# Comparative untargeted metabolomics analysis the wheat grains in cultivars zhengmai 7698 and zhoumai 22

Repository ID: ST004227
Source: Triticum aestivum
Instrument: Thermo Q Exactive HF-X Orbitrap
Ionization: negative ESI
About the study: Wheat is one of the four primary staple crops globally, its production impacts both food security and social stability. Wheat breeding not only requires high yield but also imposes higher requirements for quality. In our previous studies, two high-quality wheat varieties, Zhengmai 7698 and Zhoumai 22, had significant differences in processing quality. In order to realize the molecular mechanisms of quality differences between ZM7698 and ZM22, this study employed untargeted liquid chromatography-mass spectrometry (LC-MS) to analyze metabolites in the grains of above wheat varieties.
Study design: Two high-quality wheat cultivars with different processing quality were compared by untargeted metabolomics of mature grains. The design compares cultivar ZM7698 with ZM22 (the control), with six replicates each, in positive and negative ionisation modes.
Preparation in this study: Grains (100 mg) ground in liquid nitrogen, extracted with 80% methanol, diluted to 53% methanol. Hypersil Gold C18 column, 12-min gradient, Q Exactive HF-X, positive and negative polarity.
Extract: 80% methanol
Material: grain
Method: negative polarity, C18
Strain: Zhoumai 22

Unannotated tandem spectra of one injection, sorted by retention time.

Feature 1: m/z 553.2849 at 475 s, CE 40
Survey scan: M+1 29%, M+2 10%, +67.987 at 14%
96.959|58  214.779|5  265.148|100
553.286|37

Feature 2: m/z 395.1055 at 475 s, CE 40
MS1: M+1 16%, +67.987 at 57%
96.959|79  265.148|100  395.106|54

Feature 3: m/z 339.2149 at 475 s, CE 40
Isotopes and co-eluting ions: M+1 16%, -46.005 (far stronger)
271.228|100  300.999|5  339.216|49

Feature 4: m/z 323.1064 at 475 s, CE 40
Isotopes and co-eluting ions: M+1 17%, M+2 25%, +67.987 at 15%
96.959|49  265.148|100  301.002|4
323.107|20

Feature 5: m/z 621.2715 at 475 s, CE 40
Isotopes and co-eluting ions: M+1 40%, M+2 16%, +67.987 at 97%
91.994|11  96.959|60  107.999|13
265.148|100  269.024|14  300.998|88
453.031|13  553.285|59

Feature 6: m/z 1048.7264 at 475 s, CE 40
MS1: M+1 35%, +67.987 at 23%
96.959|77  205.258|6  265.148|100
300.885|6  300.941|9  301.002|29
301.066|6  389.852|6  679.949|5
962.669|6

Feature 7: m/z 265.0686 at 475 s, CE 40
96.959|100

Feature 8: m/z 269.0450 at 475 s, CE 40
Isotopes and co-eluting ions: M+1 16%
98.955|5  100.960|4  181.067|1
197.060|2  216.827|2  225.055|14
228.989|2  241.050|4  248.999|1
269.046|100

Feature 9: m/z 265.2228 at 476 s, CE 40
96.959|100

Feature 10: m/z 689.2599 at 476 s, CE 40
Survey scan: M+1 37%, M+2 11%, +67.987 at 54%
96.960|53  206.135|12  265.148|100
301.001|64  500.300|12  521.156|12
553.295|44

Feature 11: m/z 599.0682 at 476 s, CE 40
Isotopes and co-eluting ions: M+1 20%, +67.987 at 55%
96.960|44  119.064|10  146.960|15
156.826|11  174.957|26  265.148|100
300.965|18  301.007|47  395.110|40
591.482|10

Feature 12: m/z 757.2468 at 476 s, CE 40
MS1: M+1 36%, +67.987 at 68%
61.044|13  96.960|38  157.175|16
190.969|16  265.147|69  291.169|14
300.978|100  333.140|21  553.294|20
710.824|38

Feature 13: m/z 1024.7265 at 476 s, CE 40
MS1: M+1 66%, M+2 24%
87.915|5  96.959|53  181.790|5
265.148|100  300.967|13  301.010|23
444.003|6  710.704|13  915.570|7

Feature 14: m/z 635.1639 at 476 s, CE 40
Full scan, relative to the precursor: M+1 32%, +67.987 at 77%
63.049|27  91.090|29  112.985|46
300.999|100  363.224|27  485.496|29
555.480|35  590.682|30

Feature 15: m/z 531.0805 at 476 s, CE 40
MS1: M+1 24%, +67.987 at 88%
96.959|59  102.948|6  118.966|6
146.960|23  174.956|36  242.946|7
265.148|100  300.989|24  395.106|86
463.097|7

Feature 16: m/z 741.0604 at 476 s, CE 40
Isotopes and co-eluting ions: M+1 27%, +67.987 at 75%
78.958|16  255.236|55  265.150|28
277.217|100  278.223|15  279.235|22
300.980|89  628.681|13  705.004|15
710.755|36

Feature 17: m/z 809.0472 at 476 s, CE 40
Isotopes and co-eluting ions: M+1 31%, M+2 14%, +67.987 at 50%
300.973|100  301.015|69  533.691|26
710.812|53

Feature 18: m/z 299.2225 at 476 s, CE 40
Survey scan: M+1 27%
150.989|7  185.010|14  237.226|12
238.996|11  259.002|8  266.964|6
278.990|17  281.212|62  283.000|15
299.226|100

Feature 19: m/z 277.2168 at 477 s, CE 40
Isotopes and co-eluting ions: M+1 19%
59.013|2  192.991|2  213.872|8
216.993|1  228.992|1  233.193|1
233.231|1  256.987|2  259.209|1
277.217|100

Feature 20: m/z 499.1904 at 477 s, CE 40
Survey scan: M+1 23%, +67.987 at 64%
112.985|100  158.979|15  213.853|33
213.888|27  216.921|14  216.942|13
277.220|13  295.228|50  300.991|21
363.216|82

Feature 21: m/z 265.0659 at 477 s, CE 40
96.959|100

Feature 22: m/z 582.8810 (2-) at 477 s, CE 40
96.959|35  146.960|28  174.955|98
242.943|33  265.148|100  266.151|14
300.997|12  310.931|25  378.919|14

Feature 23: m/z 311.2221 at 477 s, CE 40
118.965|7  146.960|51  174.955|100
242.943|8

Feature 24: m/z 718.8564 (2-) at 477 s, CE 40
150.649|13  214.631|100  214.657|90
255.231|19  265.148|63  297.795|13
301.006|34  325.502|14  329.719|14
398.840|14

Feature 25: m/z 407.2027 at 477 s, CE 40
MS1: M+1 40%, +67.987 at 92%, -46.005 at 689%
89.024|23  112.985|100  216.884|24
216.904|45  216.925|27  271.228|94
300.990|39  326.989|23  339.216|94
366.995|21

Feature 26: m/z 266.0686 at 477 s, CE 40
96.959|100  97.958|6

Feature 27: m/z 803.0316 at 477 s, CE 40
78.959|10  151.154|9  214.763|77
225.744|9  255.232|47  279.233|100
300.977|26  442.233|11  446.134|9
742.550|14

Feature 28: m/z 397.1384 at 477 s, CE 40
90.933|22  96.959|62  98.955|78
167.087|53  192.931|29  214.748|54
265.152|39  267.145|100  301.011|16
376.987|16

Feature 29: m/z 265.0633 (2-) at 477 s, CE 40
96.959|100

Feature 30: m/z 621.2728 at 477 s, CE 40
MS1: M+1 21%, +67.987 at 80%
74.927|21  96.960|38  216.897|38
216.916|73  216.936|52  265.149|100
300.969|65  301.017|44  535.694|23
553.288|44

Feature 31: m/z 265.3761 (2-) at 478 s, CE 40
96.959|100

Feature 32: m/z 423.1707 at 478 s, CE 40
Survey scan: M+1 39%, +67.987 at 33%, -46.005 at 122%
67.915|7  218.984|17  300.979|22
377.166|73  403.005|10  423.169|100

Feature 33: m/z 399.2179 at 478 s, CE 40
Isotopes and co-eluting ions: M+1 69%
96.959|55  98.001|12  110.975|54
216.953|47  265.148|100  300.992|9
301.218|24  318.986|10  358.998|9
399.218|78

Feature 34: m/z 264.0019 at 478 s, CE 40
202.167|27  216.909|33  216.948|100
216.989|34  217.029|31

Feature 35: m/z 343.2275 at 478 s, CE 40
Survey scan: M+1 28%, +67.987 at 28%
206.899|15  233.157|15  281.230|18
283.003|11  299.238|14  300.986|42
302.993|24  323.001|25  325.222|19
343.233|100

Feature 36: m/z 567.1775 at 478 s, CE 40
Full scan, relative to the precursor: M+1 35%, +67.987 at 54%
112.985|100  130.984|16  158.980|31
180.974|15  226.968|21  294.957|10
295.232|19  300.968|22  301.010|38
363.215|42

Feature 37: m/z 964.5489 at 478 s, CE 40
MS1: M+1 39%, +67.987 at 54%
74.051|15  112.985|21  216.253|26
216.275|100  285.039|19  300.973|40
301.019|23  369.908|14  385.789|17
576.833|16

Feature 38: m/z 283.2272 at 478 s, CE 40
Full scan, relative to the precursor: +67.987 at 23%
166.994|4  194.988|4  214.995|7
215.016|4  216.993|9  222.981|4
242.990|6  262.996|6  265.221|6
283.229|100

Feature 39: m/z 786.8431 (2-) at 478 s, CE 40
174.955|15  260.827|16  300.994|100
573.634|14  709.823|37

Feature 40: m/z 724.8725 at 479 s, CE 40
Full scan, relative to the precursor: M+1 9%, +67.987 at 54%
112.986|17  297.039|16  297.772|19
299.280|15  300.979|100  652.960|15
710.307|34

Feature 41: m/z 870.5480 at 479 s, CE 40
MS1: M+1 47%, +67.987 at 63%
72.020|17  219.816|100  300.984|36
311.857|18  373.666|21  443.293|22
705.874|21

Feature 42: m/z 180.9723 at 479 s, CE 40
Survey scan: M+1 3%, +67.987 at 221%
112.984|100

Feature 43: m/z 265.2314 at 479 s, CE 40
96.959|100

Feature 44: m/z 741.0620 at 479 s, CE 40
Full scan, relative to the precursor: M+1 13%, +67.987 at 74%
78.958|20  82.891|8  118.987|8
215.168|100  255.234|37  265.150|17
277.218|88  279.238|13  301.000|27
333.136|10

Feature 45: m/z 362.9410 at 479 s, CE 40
114.988|4  130.983|9  158.978|19
171.102|19  195.139|9  226.966|8
277.217|37  294.216|5  295.228|100
317.210|21

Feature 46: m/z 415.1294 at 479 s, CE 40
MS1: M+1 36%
142.997|3  185.078|29  214.802|8
214.828|22  279.236|3  300.999|8
354.991|3  375.001|2  395.001|2
415.129|100

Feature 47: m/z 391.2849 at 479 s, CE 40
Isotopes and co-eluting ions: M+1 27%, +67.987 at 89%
96.960|7  214.799|17  214.836|8
255.236|5  265.148|20  302.991|6
323.107|7  330.985|5  370.999|5
391.286|100

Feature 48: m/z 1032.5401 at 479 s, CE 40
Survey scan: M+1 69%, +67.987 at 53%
137.774|9  215.530|100  269.310|10
301.006|24  360.535|12  558.296|10

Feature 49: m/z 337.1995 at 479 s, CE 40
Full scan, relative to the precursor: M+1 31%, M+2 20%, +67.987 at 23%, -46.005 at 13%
97.066|7  132.980|6  215.020|27
225.225|5  269.212|100  291.198|5
297.000|5  300.979|6  316.992|6
337.200|54

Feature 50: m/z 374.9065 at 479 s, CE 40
102.956|100  112.986|17  159.954|6
170.946|11  214.781|54  238.932|20
300.991|16  314.989|8  333.316|20
354.999|7

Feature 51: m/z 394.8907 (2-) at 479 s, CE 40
96.959|56  102.948|15  146.938|20
190.928|22  258.920|5  265.148|100
301.001|8

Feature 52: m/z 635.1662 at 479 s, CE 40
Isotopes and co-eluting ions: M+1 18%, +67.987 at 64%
85.045|22  112.985|48  300.978|100
422.270|22  536.648|24

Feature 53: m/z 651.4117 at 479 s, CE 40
131.938|12  154.174|12  163.041|16
174.957|22  265.150|34  300.991|100
377.251|13  579.732|15

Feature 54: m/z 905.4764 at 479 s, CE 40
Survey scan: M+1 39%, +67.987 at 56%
88.903|10  98.971|11  164.830|12
300.983|100  439.696|12  488.055|13
562.287|12  711.042|15  711.164|22

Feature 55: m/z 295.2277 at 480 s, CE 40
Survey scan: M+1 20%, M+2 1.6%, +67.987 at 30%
130.984|1  158.978|4  171.102|16
195.139|5  277.185|1  277.217|26
295.228|100

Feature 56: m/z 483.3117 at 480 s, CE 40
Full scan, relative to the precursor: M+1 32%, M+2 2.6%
81.033|21  123.044|100  213.954|6
213.992|7  300.997|4  359.260|6
483.312|95

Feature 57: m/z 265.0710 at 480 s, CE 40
96.959|100

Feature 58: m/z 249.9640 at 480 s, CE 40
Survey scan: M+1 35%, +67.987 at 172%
112.985|100  113.988|89  117.988|4
168.950|6  181.978|6  213.831|66
213.856|13  246.762|6

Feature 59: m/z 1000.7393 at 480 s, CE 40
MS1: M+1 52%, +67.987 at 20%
78.958|12  91.013|8  211.900|9
255.315|8  279.233|100  300.978|18
383.054|8  598.858|10  972.649|10
1000.738|59

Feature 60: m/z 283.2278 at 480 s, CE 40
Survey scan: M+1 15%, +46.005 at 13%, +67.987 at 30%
141.092|3  194.989|5  202.994|3
214.996|5  216.992|10  235.001|4
242.988|3  262.997|6  265.223|7
283.228|100

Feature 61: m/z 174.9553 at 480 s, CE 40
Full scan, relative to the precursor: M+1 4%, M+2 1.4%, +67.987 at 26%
118.965|29  146.960|100  174.955|16

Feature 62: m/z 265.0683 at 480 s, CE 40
96.959|100

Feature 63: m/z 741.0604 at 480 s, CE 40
78.958|18  215.934|8  255.233|47
277.217|100  279.236|17  300.982|68
497.360|10  498.075|9  709.359|16

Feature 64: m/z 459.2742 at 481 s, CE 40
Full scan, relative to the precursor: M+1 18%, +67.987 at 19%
113.960|10  224.134|11  261.297|10
265.148|47  300.992|85  323.113|14
391.286|65  399.223|29  459.270|100

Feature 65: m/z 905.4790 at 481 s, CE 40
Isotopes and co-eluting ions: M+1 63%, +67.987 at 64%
182.151|28  256.082|31  283.842|28
300.981|100  346.096|30  348.210|29
420.997|28  424.796|27

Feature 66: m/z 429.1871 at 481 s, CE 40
89.024|78  110.976|42  112.984|100
157.013|82  181.019|22  293.215|44
300.990|62  361.205|65  408.999|28
425.719|23

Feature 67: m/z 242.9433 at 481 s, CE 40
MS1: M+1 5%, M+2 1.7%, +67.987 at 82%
118.965|16  146.960|73  174.955|100

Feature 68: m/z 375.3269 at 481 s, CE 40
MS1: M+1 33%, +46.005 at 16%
81.034|2  96.960|1  102.956|17
112.985|4  170.945|1  238.935|3
301.008|3  314.991|1  333.315|5
375.327|100

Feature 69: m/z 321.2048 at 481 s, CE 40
146.962|5  174.957|8  215.765|6
215.805|7  252.991|4  253.217|19
254.989|5  273.189|4  280.987|5
321.205|100

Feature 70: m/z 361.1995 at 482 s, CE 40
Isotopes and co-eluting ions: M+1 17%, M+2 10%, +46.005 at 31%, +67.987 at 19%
89.023|44  112.985|11  157.011|38
217.973|11  217.999|21  293.212|100
300.999|12  315.194|35  320.999|9
361.200|60

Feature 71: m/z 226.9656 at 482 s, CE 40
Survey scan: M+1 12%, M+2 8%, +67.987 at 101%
70.998|5  86.993|7  102.988|11
114.988|17  130.983|75  142.992|10
158.978|100  163.000|7  178.992|10
206.989|9

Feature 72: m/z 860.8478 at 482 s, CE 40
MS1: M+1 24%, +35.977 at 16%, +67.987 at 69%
216.873|23  216.901|43  216.922|98
216.943|37  274.887|21  300.981|100
301.025|33  650.388|22

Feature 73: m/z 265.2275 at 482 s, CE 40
96.959|100

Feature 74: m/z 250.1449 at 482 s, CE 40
112.985|46  113.988|46  114.990|2
250.145|100

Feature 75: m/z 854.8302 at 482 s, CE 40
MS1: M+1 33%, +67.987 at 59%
86.994|23  300.986|100  424.691|30
599.237|25  717.147|27

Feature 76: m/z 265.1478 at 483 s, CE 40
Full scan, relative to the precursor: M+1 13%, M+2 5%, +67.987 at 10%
96.959|73  265.148|100

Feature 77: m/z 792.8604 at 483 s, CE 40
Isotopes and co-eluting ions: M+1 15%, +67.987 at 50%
70.065|11  87.891|13  300.993|100
312.354|12  564.004|14  681.685|14
709.758|30  781.867|15

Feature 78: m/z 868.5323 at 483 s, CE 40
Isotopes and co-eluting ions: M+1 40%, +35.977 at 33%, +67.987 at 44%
288.695|13  300.165|14  300.991|100
404.440|14  421.786|14  584.757|12
710.386|30

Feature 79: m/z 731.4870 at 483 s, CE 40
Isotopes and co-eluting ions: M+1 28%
63.980|6  76.963|5  168.109|6
180.129|7  213.875|100  279.236|12
300.978|22

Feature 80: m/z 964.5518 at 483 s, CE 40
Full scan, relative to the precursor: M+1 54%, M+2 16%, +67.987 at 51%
89.999|17  112.986|31  169.807|18
183.102|17  301.001|100  710.822|28
727.931|19  741.730|18  751.330|21

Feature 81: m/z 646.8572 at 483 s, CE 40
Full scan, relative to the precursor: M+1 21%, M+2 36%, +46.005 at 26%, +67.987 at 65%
62.398|14  66.485|11  84.072|10
90.838|8  93.639|10  160.517|10
208.295|12  215.586|100  300.976|29
336.230|10

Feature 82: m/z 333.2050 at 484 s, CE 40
96.959|48  265.148|100  333.205|17

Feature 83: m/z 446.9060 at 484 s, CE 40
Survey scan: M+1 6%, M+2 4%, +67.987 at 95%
118.966|4  146.960|44  174.955|100
242.943|45  300.997|5  310.930|6

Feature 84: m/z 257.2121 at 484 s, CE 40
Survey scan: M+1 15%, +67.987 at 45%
71.049|4  92.995|3  140.996|3
169.161|6  183.177|7  188.999|4
211.207|18  216.992|8  237.000|4
257.212|100

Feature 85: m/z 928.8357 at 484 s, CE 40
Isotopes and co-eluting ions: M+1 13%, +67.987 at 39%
189.956|22  259.058|20  300.974|100
301.015|46  710.144|45  710.264|23

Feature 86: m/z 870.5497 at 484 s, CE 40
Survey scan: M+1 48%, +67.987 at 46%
300.954|93  301.011|100  331.681|51
356.117|46  710.085|63  845.577|58

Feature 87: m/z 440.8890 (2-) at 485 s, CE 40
62.523|15  79.096|7  107.706|7
146.960|42  172.930|7  174.955|100
236.950|13  300.981|48  304.913|91
710.263|13

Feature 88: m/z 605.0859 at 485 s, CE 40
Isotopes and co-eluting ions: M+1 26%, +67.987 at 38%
62.386|16  62.390|18  63.877|11
69.536|11  73.522|13  83.679|13
216.473|100  301.002|26  399.921|12
505.262|13

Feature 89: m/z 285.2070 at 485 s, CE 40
78.958|16  120.961|41  148.957|100
178.994|22  216.947|27  216.991|28
221.193|21  239.203|10  244.987|27
264.995|38

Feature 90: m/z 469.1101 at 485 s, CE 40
96.959|38  112.985|39  220.922|26
248.963|11  265.148|92  300.992|9
333.139|22  333.163|9  333.205|100
401.197|14

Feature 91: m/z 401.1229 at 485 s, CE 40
96.959|14  112.986|10  265.148|39
265.220|5  300.981|16  301.023|5
333.138|8  333.205|100  355.185|4

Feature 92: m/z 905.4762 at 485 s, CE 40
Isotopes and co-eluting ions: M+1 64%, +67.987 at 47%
221.884|30  229.767|28  272.064|34
300.974|100  301.017|55  339.225|33
366.692|33

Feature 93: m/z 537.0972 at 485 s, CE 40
96.960|28  112.985|58  180.974|13
248.961|10  265.148|81  300.993|24
333.136|40  333.205|100  401.197|22
524.886|10

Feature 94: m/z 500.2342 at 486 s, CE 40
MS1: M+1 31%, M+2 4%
122.024|2  133.040|3  216.078|2
224.060|2  252.065|2  301.002|2
309.128|2  312.114|3  472.229|4
500.234|100

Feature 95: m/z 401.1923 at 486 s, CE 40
96.959|11  112.985|8  265.148|28
265.221|5  285.189|5  300.970|6
301.014|6  333.140|5  333.205|100

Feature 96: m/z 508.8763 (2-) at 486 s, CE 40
76.445|7  146.960|47  151.809|7
174.955|100  236.951|12  300.991|52
304.913|96  372.923|8  710.535|16
726.196|7

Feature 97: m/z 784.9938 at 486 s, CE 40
74.051|17  78.958|31  281.252|34
300.984|100  339.085|20  591.109|18
661.668|19

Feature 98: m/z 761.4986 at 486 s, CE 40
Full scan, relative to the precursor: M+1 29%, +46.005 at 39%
78.958|28  115.990|33  118.010|25
176.169|28  254.724|36  286.276|29
300.979|100  301.037|41

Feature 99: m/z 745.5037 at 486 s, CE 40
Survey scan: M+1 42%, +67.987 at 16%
78.958|19  152.995|16  255.233|52
279.201|4  279.233|100  281.249|16
282.252|12  300.977|12  710.288|5
745.503|18

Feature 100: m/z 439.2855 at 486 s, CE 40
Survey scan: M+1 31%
81.034|1  122.037|2  166.925|3
214.820|15  300.980|3  369.285|4
377.215|2  395.296|7  397.280|4
439.285|100
